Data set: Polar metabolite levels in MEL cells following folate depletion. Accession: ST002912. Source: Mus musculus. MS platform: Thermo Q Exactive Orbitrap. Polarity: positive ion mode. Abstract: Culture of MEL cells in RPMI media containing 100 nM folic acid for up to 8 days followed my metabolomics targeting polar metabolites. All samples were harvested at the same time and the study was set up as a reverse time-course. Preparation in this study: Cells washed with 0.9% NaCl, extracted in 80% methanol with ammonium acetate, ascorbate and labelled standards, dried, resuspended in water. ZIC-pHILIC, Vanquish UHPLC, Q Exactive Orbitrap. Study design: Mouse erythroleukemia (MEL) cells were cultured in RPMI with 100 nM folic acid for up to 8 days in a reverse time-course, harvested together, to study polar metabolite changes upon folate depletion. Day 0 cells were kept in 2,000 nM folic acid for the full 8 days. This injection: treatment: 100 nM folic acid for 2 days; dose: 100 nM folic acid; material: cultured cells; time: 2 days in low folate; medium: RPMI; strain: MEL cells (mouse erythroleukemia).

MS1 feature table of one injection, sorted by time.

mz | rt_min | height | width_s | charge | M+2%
539.522 | 1.58 | 8.1e4 | 11 | - | -
627.533 | 1.60 | 8.9e5 | 7 | - | -
788.543 | 1.60 | 7.3e5 | 6 | - | -
749.527 | 1.60 | 7.0e5 | 7 | - | -
928.590 | 1.60 | 6.6e5 | 7 | - | -
603.534 | 1.60 | 5.7e5 | 6 | - | -
464.372 | 1.60 | 5.6e5 | 10 | 1 | -
663.453 | 1.60 | 5.3e5 | 7 | - | -
906.602 | 1.60 | 5.2e5 | 6 | - | -
337.273 | 1.60 | 4.3e5 | 4 | 1 | -
926.573 | 1.60 | 3.8e5 | 6 | - | -
429.372 | 1.60 | 3.0e5 | 11 | - | -
549.488 | 1.60 | 2.7e5 | 4 | - | -
536.503 | 1.60 | 2.7e5 | 9 | 1 | -
599.502 | 1.60 | 2.6e5 | 6 | - | -
430.375 | 1.60 | 1.9e5 | 4 | - | -
520.508 | 1.60 | 1.7e5 | 4 | - | -
445.635 | 1.60 | 1.5e5 | 3 | - | -
540.161 | 1.60 | 1.4e5 | 4 | - | -
520.354 | 1.60 | 1.2e5 | 4 | - | -
760.510 | 1.62 | 8.5e5 | 7 | - | -
81.170 | 1.62 | 8.5e5 | 6 | - | -
79.840 | 1.62 | 8.3e5 | 6 | - | -
86.951 | 1.62 | 7.9e5 | 7 | - | -
684.201 | 1.62 | 7.6e5 | 10 | - | -
882.598 | 1.62 | 7.5e5 | 7 | - | -
725.530 | 1.62 | 5.7e5 | 17 | - | -
756.586 | 1.62 | 5.6e5 | 13 | - | -
754.571 | 1.62 | 5.5e5 | 19 | - | -
89.953 | 1.62 | 5.1e5 | 9 | - | -
728.556 | 1.62 | 4.6e5 | 13 | - | -
680.479 | 1.62 | 4.4e5 | 6 | - | -
762.502 | 1.62 | 4.3e5 | 6 | - | -
79.952 | 1.62 | 3.5e5 | 6 | - | -
78.503 | 1.62 | 3.4e5 | 6 | - | -
371.100 | 1.62 | 2.7e5 | 10 | - | -
526.360 | 1.62 | 1.7e5 | 4 | - | -
480.334 | 1.62 | 1.6e5 | 4 | - | -
274.256 | 1.62 | 1.5e5 | 4 | - | -
818.567 | 1.64 | 8.3e5 | 7 | - | -
717.524 | 1.64 | 7.9e5 | 17 | - | -
704.553 | 1.64 | 7.4e5 | 13 | - | -
800.577 | 1.64 | 7.4e5 | 13 | - | -
804.609 | 1.64 | 7.0e5 | 14 | - | -
91.743 | 1.64 | 6.4e5 | 13 | - | -
820.582 | 1.64 | 6.2e5 | 11 | - | -
826.593 | 1.64 | 5.7e5 | 7 | - | -
790.570 | 1.64 | 5.7e5 | 13 | 1 | -
824.578 | 1.64 | 5.5e5 | 10 | - | -
753.524 | 1.64 | 5.4e5 | 13 | - | -
82.951 | 1.64 | 5.0e5 | 6 | - | -
85.846 | 1.64 | 4.7e5 | 6 | - | -
798.562 | 1.64 | 4.6e5 | 14 | - | -
723.513 | 1.64 | 4.6e5 | 7 | - | -
84.731 | 1.64 | 4.5e5 | 6 | - | -
78.390 | 1.64 | 4.2e5 | 9 | - | -
87.062 | 1.64 | 3.6e5 | 7 | - | -
78.278 | 1.64 | 3.5e5 | 20 | - | -
85.170 | 1.64 | 3.2e5 | 11 | - | -
85.621 | 1.64 | 3.1e5 | 7 | - | -
85.957 | 1.64 | 2.9e5 | 16 | - | -
84.172 | 1.64 | 2.8e5 | 10 | - | -
88.288 | 1.64 | 2.8e5 | 10 | - | -
538.519 | 1.64 | 2.6e5 | 16 | - | -
413.266 | 1.64 | 2.4e5 | 7 | - | -
82.279 | 1.64 | 2.3e5 | 6 | - | -
786.524 | 1.67 | 8.2e5 | 17 | - | -
726.505 | 1.67 | 6.1e5 | 13 | - | -
463.130 | 1.67 | 4.2e5 | 4 | 1 | -
92.620 | 1.67 | 2.4e5 | 6 | - | -
330.263 | 1.67 | 2.2e5 | 4 | - | -
480.156 | 1.67 | 1.5e5 | 4 | - | -
478.352 | 1.67 | 1.5e5 | 4 | - | -
726.540 | 1.69 | 8.9e5 | 17 | - | -
722.508 | 1.69 | 7.3e5 | 11 | - | -
795.570 | 1.69 | 6.8e5 | 10 | - | -
862.627 | 1.69 | 6.7e5 | 10 | - | -
438.348 | 1.69 | 6.4e5 | 11 | - | -
184.073 | 1.69 | 6.2e5 | 24 | - | -
87.287 | 1.69 | 6.2e5 | 11 | - | -
81.504 | 1.69 | 5.8e5 | 19 | - | -
84.395 | 1.69 | 5.7e5 | 14 | - | -
84.619 | 1.69 | 5.5e5 | 31 | - | -
87.509 | 1.69 | 5.4e5 | 26 | - | -
693.524 | 1.69 | 5.3e5 | 20 | - | -
84.731 | 1.69 | 5.3e5 | 9 | - | -
740.556 | 1.69 | 5.0e5 | 16 | - | -
700.525 | 1.69 | 4.9e5 | 11 | - | -
861.617 | 1.69 | 4.7e5 | 7 | - | -
419.372 | 1.69 | 3.9e5 | 10 | - | -
87.174 | 1.69 | 3.9e5 | 14 | - | -
369.351 | 1.69 | 3.3e5 | 6 | - | -
526.430 | 1.69 | 3.3e5 | 9 | - | -
688.524 | 1.69 | 3.0e5 | 6 | - | -
78.615 | 1.69 | 2.8e5 | 9 | - | -
83.063 | 1.69 | 2.4e5 | 7 | - | -
546.399 | 1.69 | 2.2e5 | 11 | - | -
512.415 | 1.69 | 1.9e5 | 4 | 1 | -
527.434 | 1.69 | 1.9e5 | 4 | - | -
375.321 | 1.69 | 1.4e5 | 3 | - | -
